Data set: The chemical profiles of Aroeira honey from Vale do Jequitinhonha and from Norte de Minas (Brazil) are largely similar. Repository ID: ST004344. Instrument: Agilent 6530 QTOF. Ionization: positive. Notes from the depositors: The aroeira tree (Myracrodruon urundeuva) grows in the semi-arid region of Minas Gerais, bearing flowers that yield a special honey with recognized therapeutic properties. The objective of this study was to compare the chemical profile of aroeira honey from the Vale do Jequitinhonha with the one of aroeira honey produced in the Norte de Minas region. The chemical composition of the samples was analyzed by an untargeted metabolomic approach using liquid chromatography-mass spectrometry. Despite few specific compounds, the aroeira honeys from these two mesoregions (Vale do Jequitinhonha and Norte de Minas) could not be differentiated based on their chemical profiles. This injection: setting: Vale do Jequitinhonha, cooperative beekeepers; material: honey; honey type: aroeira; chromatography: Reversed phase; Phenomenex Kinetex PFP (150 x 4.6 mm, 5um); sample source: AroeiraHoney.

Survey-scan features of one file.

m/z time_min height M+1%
140.986 3.79 1.1e3 -
116.071 3.80 2.5e3 -
414.270 3.80 2.7e3 -
100.933 3.80 2.3e3 -
204.055 3.80 1.2e3 -
110.071 3.81 1.6e3 -
244.943 3.81 1.5e3 -
314.087 3.82 1.7e3 -
134.943 3.82 1.2e3 -
180.976 3.83 1.4e3 -
276.146 3.83 1.3e3 -
187.016 3.85 1.1e3 -
112.957 3.85 1.5e3 -
244.116 3.85 1.3e3 -
152.070 3.87 1.8e3 -
275.111 3.88 2.6e3 -
140.957 3.88 1.7e3 -
186.971 3.88 1.1e3 -
267.058 3.89 1.4e3 -
180.972 3.89 1.4e3 -
245.073 3.89 1.1e3 -
244.940 3.90 1.3e3 -
113.035 3.91 5.2e3 -
325.271 3.91 1.1e3 -
130.051 3.91 4.0e3 -
340.133 3.91 1.3e3 -
167.998 3.92 1.2e3 -
109.943 3.93 2.5e3 -
122.966 3.93 1.8e3 -
441.805 3.93 1.2e3 -
122.096 3.94 3.2e3 -
393.298 3.94 2.7e3 -
104.009 3.94 1.4e3 -
267.060 3.94 1.3e3 -
315.157 3.95 2.0e3 -
441.298 3.96 1.3e3 87
122.968 3.96 1.2e3 -
244.942 3.97 1.8e3 -
219.046 3.97 1.1e3 -
136.061 3.98 1.1e3 -
141.005 4.02 1.1e3 -
102.946 4.02 1.1e3 -
297.242 4.03 2.4e3 -
109.944 4.03 1.9e3 -
329.173 4.03 1.8e3 -
122.056 4.03 1.5e3 -
125.023 4.03 1.4e3 -
125.927 4.03 1.1e3 -
121.029 4.04 3.8e3 -
419.317 4.04 1.2e3 -
279.159 4.05 1.9e3 -
392.289 4.05 1.1e3 -
122.098 4.06 2.7e3 -
161.060 4.06 2.2e3 -
273.185 4.06 1.4e3 -
241.943 4.07 1.7e3 -
174.991 4.07 1.5e3 -
271.263 4.07 1.2e3 -
407.117 4.07 1.1e3 -
116.071 4.09 1.4e3 -
382.153 4.09 1.1e3 -
240.943 4.10 2.7e3 -
140.986 4.12 1.3e3 -
175.920 4.12 1.2e3 -
133.066 4.12 1.1e3 -
122.969 4.12 1.6e3 -
134.893 4.12 1.6e3 -
167.034 4.13 1.7e3 -
267.060 4.13 1.2e3 -
152.979 4.16 1.2e3 -
113.035 4.17 4.3e3 -
275.110 4.17 1.8e3 -
234.150 4.18 1.5e3 -
441.296 4.18 1.1e3 -
142.994 4.18 1.3e3 -
156.981 4.19 3.5e3 -
146.077 4.19 1.3e3 -
141.003 4.21 1.2e3 -
126.949 4.21 1.1e3 -
122.097 4.22 2.1e3 -
337.045 4.23 1.9e3 -
219.048 4.23 1.2e3 -
138.965 4.25 3.0e3 -
113.964 4.25 2.7e3 -
142.907 4.26 1.3e3 -
188.998 4.26 1.2e3 -
382.151 4.26 1.1e3 -
179.070 4.27 1.1e3 -
127.073 4.31 1.3e3 -
116.977 4.34 4.9e3 -
121.029 4.34 2.4e3 -
119.035 4.34 1.6e3 -
246.088 4.34 1.3e3 -
106.066 4.35 5.1e3 14
170.997 4.35 1.6e3 -
109.944 4.35 1.5e3 -
297.240 4.35 1.2e3 -
122.097 4.36 1.8e3 -
125.928 4.36 1.3e3 -
122.967 4.37 1.7e3 -
